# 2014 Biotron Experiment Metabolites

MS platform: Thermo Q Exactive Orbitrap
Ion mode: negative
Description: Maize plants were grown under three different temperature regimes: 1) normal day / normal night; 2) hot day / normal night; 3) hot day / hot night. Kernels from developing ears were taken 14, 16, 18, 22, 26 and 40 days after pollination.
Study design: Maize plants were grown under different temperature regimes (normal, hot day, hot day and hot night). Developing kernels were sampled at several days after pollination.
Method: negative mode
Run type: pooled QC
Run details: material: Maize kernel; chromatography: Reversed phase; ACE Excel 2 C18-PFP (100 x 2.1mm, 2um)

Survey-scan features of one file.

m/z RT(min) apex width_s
194.937 0.85 1.0e5 1
190.928 0.85 8.8e4 1
253.947 0.85 7.0e4 1
245.970 0.85 6.4e4 1
132.067 0.85 3.1e5 3
307.115 0.85 1.6e5 3
312.130 0.85 1.4e5 1
72.992 0.85 1.3e5 3
579.026 0.85 1.2e5 2
260.088 0.85 8.8e4 3
255.072 0.85 7.0e4 2
526.118 0.86 4.8e5 1
329.108 0.86 2.8e5 2
510.144 0.86 2.3e5 1
159.030 0.86 2.3e5 6
118.998 0.86 2.1e5 2
359.119 0.86 2.1e5 2
203.020 0.86 2.1e5 3
313.114 0.86 1.6e5 2
111.008 0.86 9.7e4 3
205.035 0.86 8.9e4 6
164.071 0.86 8.0e4 2
535.036 0.86 4.0e5 3
579.177 0.86 4.0e5 2
516.205 0.86 3.6e5 1
402.010 0.86 3.3e5 3
537.166 0.86 2.6e5 4
355.088 0.86 2.6e5 4
233.078 0.86 1.2e5 1
524.161 0.87 5.0e5 3
474.182 0.87 3.4e5 2
236.077 0.87 2.5e5 2
903.768 0.87 2.2e5 3
308.098 0.87 1.8e5 2
623.643 0.87 1.7e5 2
903.267 0.87 4.4e5 3
966.251 0.87 3.9e5 2
501.194 0.87 3.7e5 3
522.149 0.87 2.7e5 2
563.145 0.87 2.0e5 2
783.206 0.87 1.7e5 8
578.194 0.87 1.4e5 2
327.093 0.87 1.4e5 2
114.056 0.87 7.8e4 2
90.757 0.87 7.3e4 2
165.077 0.87 7.2e4 3
382.134 0.88 4.8e5 2
635.649 0.88 4.4e5 2
503.162 0.88 4.1e5 3
725.681 0.88 3.9e5 2
815.267 0.88 3.6e5 2
609.131 0.88 2.9e5 3
780.189 0.88 2.7e5 2
473.149 0.88 2.6e5 2
387.905 0.88 2.5e5 3
543.109 0.88 2.3e5 2
896.740 0.88 2.2e5 2
885.226 0.88 2.1e5 2
177.034 0.88 2.1e5 3
386.319 0.88 1.9e5 2
644.650 0.88 1.7e5 2
891.284 0.88 1.4e5 3
203.104 0.88 1.3e5 4
233.114 0.88 1.3e5 2
978.269 0.88 1.3e5 2
535.152 0.88 1.1e5 3
412.145 0.88 7.0e4 3
861.272 0.88 6.0e4 2
538.171 0.88 5.0e4 4
142.998 0.88 3.7e4 7
274.104 0.88 4.6e5 2
806.707 0.88 4.5e5 2
588.074 0.88 4.3e5 3
527.101 0.88 4.2e5 10
664.159 0.88 3.8e5 2
453.101 0.88 3.8e5 3
720.204 0.88 3.7e5 8
418.128 0.88 1.6e5 3
509.127 0.88 1.4e5 1
515.208 0.88 1.2e5 2
768.138 0.88 1.2e5 3
418.112 0.88 7.4e4 3
724.252 0.88 7.2e4 2
219.014 0.88 7.0e4 5
541.135 0.88 5.7e4 2
866.278 0.88 5.5e4 2
220.046 0.88 4.8e4 3
415.110 0.89 2.7e5 3
633.129 0.89 1.6e5 3
322.044 0.89 1.6e5 2
539.138 0.89 1.5e5 3
617.155 0.89 1.3e5 2
425.141 0.89 1.1e5 3
222.044 0.89 6.2e4 2
525.165 0.89 6.2e4 3
236.023 0.89 4.4e5 4
445.118 0.89 3.6e5 3
513.122 0.89 3.5e5 8
425.071 0.89 2.7e5 3
371.119 0.89 2.1e5 4
943.253 0.89 1.9e5 4
381.087 0.89 1.9e5 5
603.117 0.89 1.5e5 2
297.119 0.89 1.1e5 1
150.049 0.89 1.0e5 6
727.187 0.89 1.0e5 3
193.071 0.90 4.9e5 4
535.188 0.90 2.2e5 2
128.010 0.90 1.7e5 3
512.102 0.90 1.3e5 4
727.141 0.90 9.3e4 3
159.077 0.90 8.3e4 4
767.186 0.90 4.8e5 3
346.055 0.90 4.5e5 4
797.218 0.90 2.8e5 2
463.045 0.90 1.8e5 4
154.062 0.90 8.3e4 2
829.294 0.90 8.1e4 1
123.020 0.90 7.7e4 3
526.118 0.91 4.2e5 3
461.048 0.91 3.8e5 3
299.098 0.91 2.0e5 3
555.037 0.91 1.8e5 3
537.149 0.91 1.6e5 3
386.919 0.91 1.4e5 4
819.154 0.91 1.4e5 2
703.101 0.91 1.4e5 2
603.144 0.91 1.2e5 7
90.027 0.91 1.1e5 3
528.167 0.91 9.7e4 6
493.058 0.91 9.0e4 1
450.128 0.91 7.5e4 1
620.203 0.91 6.5e4 3
96.009 0.91 6.3e4 3
869.237 0.91 3.6e4 3
539.063 0.91 3.6e5 3
214.033 0.91 2.7e5 5
285.082 0.91 2.4e5 3
180.973 0.91 1.9e5 5
298.114 0.91 1.9e5 3
284.099 0.91 1.6e5 3
78.958 0.91 1.5e5 2
287.098 0.91 1.2e5 3
594.105 0.91 1.1e5 3
103.003 0.91 1.0e5 2
230.007 0.91 1.0e5 4
391.016 0.91 9.2e4 3
342.983 0.91 9.1e4 3
411.126 0.91 8.6e4 5
442.017 0.91 8.4e4 3
283.067 0.91 8.4e4 2
112.004 0.91 8.1e4 3
218.033 0.91 7.1e4 4
368.108 0.91 7.1e4 2
173.093 0.91 6.9e4 2
301.114 0.91 6.9e4 2
73.029 0.91 6.7e4 1
107.035 0.91 5.9e4 3
312.102 0.91 3.5e4 4
71.012 0.92 3.0e5 3
325.125 0.92 2.5e5 4
368.124 0.92 1.5e5 3
99.008 0.92 1.5e5 6
180.931 0.92 1.4e5 3
687.125 0.92 1.0e5 3
166.044 0.92 1.0e5 4
366.109 0.92 9.4e4 2
373.134 0.92 8.8e4 2
570.180 0.92 8.6e4 5
294.029 0.92 7.9e4 2
158.978 0.92 7.9e4 3
286.114 0.92 7.8e4 3
242.943 0.92 7.5e4 2
190.018 0.92 6.9e4 2
787.188 0.92 6.7e4 4
120.038 0.92 6.6e4 4
222.061 0.92 6.2e4 4
242.052 0.92 5.8e4 2
180.921 0.92 5.7e4 2
168.991 0.92 5.4e4 4
293.049 0.92 3.8e5 3
279.048 0.92 3.0e5 4
269.088 0.92 2.1e5 3
347.075 0.92 1.7e5 4
421.006 0.92 1.6e5 4
517.071 0.92 1.3e5 6
98.024 0.92 1.3e5 6
441.033 0.92 1.1e5 6
114.020 0.92 1.0e5 5
300.130 0.92 1.0e5 2
229.023 0.92 1.0e5 3
549.084 0.92 8.0e4 2
130.958 0.92 7.4e4 3
575.017 0.92 7.4e4 2
118.992 0.92 6.8e4 3
151.007 0.92 6.6e4 3
136.033 0.92 6.6e4 3
359.109 0.92 5.5e4 2
127.004 0.92 5.3e4 3
229.081 0.92 5.2e4 4
171.006 0.93 3.9e5 5
367.104 0.93 3.8e5 3
144.030 0.93 2.5e5 3
371.137 0.93 2.4e5 2
154.974 0.93 1.8e5 4
83.025 0.93 1.7e5 6
327.141 0.93 1.7e5 4
244.023 0.93 1.6e5 3
326.109 0.93 1.3e5 3
338.989 0.93 1.2e5 10
281.088 0.93 1.0e5 3
266.005 0.93 9.6e4 3
430.128 0.93 9.5e4 3
162.982 0.93 9.1e4 4
112.040 0.93 9.0e4 5
123.009 0.93 8.5e4 8
199.034 0.93 7.3e4 3
241.093 0.93 7.2e4 3
528.105 0.93 7.1e4 6
623.203 0.93 7.1e4 3
318.131 0.93 6.8e4 3
98.955 0.93 6.8e4 2
197.066 0.93 6.7e4 2
669.126 0.93 6.5e4 3
85.004 0.93 6.0e4 7
311.108 0.93 5.8e4 3
887.141 0.93 5.4e4 3
168.043 0.93 5.4e4 4
409.095 0.94 3.2e5 6
164.957 0.94 3.1e5 5
295.064 0.94 2.6e5 3
194.946 0.94 2.4e5 4
486.145 0.94 2.2e5 5
229.011 0.94 1.9e5 5
255.072 0.94 1.2e5 4
328.125 0.94 9.1e4 3
113.989 0.94 8.9e4 3
173.104 0.94 8.2e4 3
190.928 0.94 8.0e4 3
226.996 0.94 6.8e4 2
458.151 0.94 6.8e4 2
370.140 0.94 6.6e4 1
115.040 0.94 6.4e4 2
349.072 0.94 6.4e4 2
127.051 0.94 6.4e4 4
172.022 0.94 6.3e4 3
146.939 0.94 5.9e4 4
510.144 0.94 4.3e5 7
163.061 0.94 4.3e5 3
445.072 0.94 3.5e5 6
213.049 0.94 2.4e5 4
189.004 0.94 2.3e5 4
260.026 0.94 2.1e5 5
78.958 0.94 1.7e5 2
803.180 0.94 1.4e5 5
496.128 0.94 1.2e5 5
327.010 0.94 1.2e5 4
126.020 0.94 1.1e5 2
164.947 0.94 1.1e5 4
447.154 0.94 9.0e4 3
405.079 0.94 8.6e4 3
505.178 0.94 8.4e4 4
243.039 0.94 8.0e4 3
157.025 0.94 6.6e4 2
333.059 0.94 6.6e4 3
102.957 0.94 6.3e4 2
251.989 0.94 5.3e4 3
431.080 0.94 5.1e4 4
88.988 0.95 2.4e5 3
555.165 0.95 1.8e5 5
228.064 0.95 1.6e5 5
537.062 0.95 1.6e5 5
200.018 0.95 1.5e5 5
275.017 0.95 1.4e5 3
349.054 0.95 1.2e5 5
356.999 0.95 1.1e5 4
152.978 0.95 8.0e4 3
838.243 0.95 7.9e4 3
172.061 0.95 7.4e4 3
134.034 0.95 7.0e4 1
319.043 0.95 6.5e4 2
185.989 0.95 6.1e4 2
602.142 0.95 3.9e5 8
852.258 0.95 1.6e5 5
110.985 0.95 1.2e5 5
261.027 0.95 7.5e4 4
442.094 0.95 7.3e4 2
88.040 0.95 7.0e4 4
421.076 0.95 7.0e4 3
514.126 0.95 6.6e4 3
901.159 0.95 6.4e4 3
608.121 0.95 6.0e4 3
721.096 0.95 5.5e4 5
517.161 0.95 4.9e4 6
176.936 0.96 2.5e5 3
238.892 0.96 2.1e5 168
559.045 0.96 1.6e5 5
409.075 0.96 9.0e4 4
623.120 0.96 5.0e4 2
944.256 0.96 3.7e4 4
323.079 0.96 3.6e5 3
320.067 0.96 1.2e5 3
322.082 0.96 7.4e4 3
300.049 0.96 7.1e4 3
142.975 0.97 1.2e5 6
441.072 0.97 9.9e4 4
578.131 0.97 7.5e4 3
301.065 0.97 6.1e4 3
849.189 0.97 4.9e4 4
112.999 0.97 4.7e5 2
321.063 0.97 3.7e5 3
88.988 0.97 3.6e5 2
513.085 0.97 1.4e5 6
619.104 0.97 6.6e4 4
497.044 0.97 6.6e4 4
459.045 0.98 2.0e5 9
133.048 0.98 1.8e5 2
478.138 0.98 1.6e5 8
903.268 0.98 1.3e5 4
581.073 0.98 8.5e4 1
356.990 0.98 6.3e4 3
276.025 0.98 1.8e5 5
72.992 0.99 1.5e5 2
288.034 0.99 1.1e5 4
393.044 0.99 1.2e5 3
855.200 0.99 1.2e5 5
116.071 0.99 1.0e5 2
180.016 0.99 8.4e4 5
560.086 0.99 3.5e4 4
529.153 1.00 1.7e5 10
230.991 1.00 1.6e5 8
274.025 1.00 4.9e5 5
181.012 1.00 3.3e5 14
304.992 1.00 2.7e5 13
161.006 1.00 2.3e5 6
302.049 1.00 2.0e5 7
267.036 1.00 1.0e5 3
78.958 1.00 9.0e4 3
543.110 1.00 8.4e4 4
745.111 1.00 8.0e4 3
159.010 1.00 7.5e4 5
160.010 1.00 3.5e4 11
519.094 1.01 1.1e5 11
596.093 1.01 6.9e4 3
331.947 1.01 3.3e4 4
385.099 1.02 1.2e5 1
499.090 1.02 6.9e4 2
528.041 1.02 3.4e4 11
72.992 1.02 1.5e5 2
415.026 1.02 8.0e4 3
555.069 1.02 6.6e4 5
861.164 1.02 5.9e4 5
776.698 1.03 5.3e4 8
516.158 1.03 1.2e5 4
503.162 1.03 6.1e4 6
637.183 1.04 3.3e5 10
595.089 1.04 2.2e5 11
99.008 1.04 1.4e5 4
111.009 1.04 1.0e5 9
617.070 1.04 7.2e4 6
252.973 1.04 3.5e5 15
173.009 1.04 2.1e5 26
567.052 1.04 6.1e4 9
499.117 1.04 5.7e4 3
132.973 1.05 3.6e5 1
529.050 1.05 1.2e5 11
689.175 1.05 6.3e4 3
133.048 1.05 2.0e5 3
370.135 1.05 7.5e4 6
737.142 1.05 6.2e4 2
273.002 1.05 4.9e4 4
193.024 1.06 7.3e4 5
194.103 1.06 5.2e4 4
230.981 1.06 4.4e4 2
498.115 1.06 1.9e5 12
518.143 1.06 1.8e5 9
585.128 1.06 1.0e5 5
798.221 1.06 5.0e4 4
617.153 1.06 4.9e4 6
524.092 1.06 4.6e4 4
133.055 1.07 3.9e5 2
190.973 1.07 3.3e5 15
132.982 1.07 2.6e5 4
72.992 1.07 1.3e5 2
78.958 1.07 6.9e4 3
335.059 1.07 5.7e4 3
727.188 1.07 4.5e4 7
403.036 1.07 4.4e4 4
132.854 1.07 1.6e5 6
559.082 1.08 1.7e5 11
477.083 1.08 4.1e4 5
565.098 1.08 3.0e5 13
519.047 1.08 1.8e5 12
441.034 1.08 1.1e5 7
533.089 1.08 1.1e5 9
385.099 1.08 9.3e4 4
80.974 1.08 6.5e4 2
659.163 1.08 6.0e4 2
267.036 1.09 8.9e4 6
555.116 1.09 6.9e4 8
